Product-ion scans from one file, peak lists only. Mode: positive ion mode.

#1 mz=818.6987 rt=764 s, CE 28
818.697 [999]

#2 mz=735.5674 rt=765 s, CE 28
734.555 [122], 735.566 [999]

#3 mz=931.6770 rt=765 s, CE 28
931.676 [999]

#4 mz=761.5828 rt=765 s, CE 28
84.622 [46], 332.173 [49], 761.582 [999]

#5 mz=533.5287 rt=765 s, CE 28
97.101 [999]

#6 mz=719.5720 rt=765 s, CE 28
719.573 [999]

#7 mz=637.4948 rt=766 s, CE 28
637.494 [999]

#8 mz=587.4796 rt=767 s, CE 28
587.476 [999]

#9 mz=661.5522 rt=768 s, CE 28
495.263 [478], 661.551 [999]

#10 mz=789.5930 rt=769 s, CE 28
788.588 [719], 789.591 [999]

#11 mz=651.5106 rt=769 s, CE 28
651.510 [999]

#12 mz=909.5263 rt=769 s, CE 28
555.214 [362], 631.228 [109], 909.529 [999]

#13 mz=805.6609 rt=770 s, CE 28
805.665 [999]

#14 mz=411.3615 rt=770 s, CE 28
411.361 [999]

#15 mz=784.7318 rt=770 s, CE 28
69.070 [316], 81.070 [999], 95.086 [586], 107.085 [288], 109.101 [416], 121.101 [462]

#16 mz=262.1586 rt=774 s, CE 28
262.122 [288], 262.158 [999]

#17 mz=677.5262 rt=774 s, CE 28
677.526 [999]

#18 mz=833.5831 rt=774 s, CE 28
833.582 [999]

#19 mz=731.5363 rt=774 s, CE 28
97.432 [344], 731.537 [999]

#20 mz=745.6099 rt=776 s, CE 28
745.610 [999]

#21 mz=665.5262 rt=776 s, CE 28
440.205 [239], 496.267 [470], 665.527 [999]
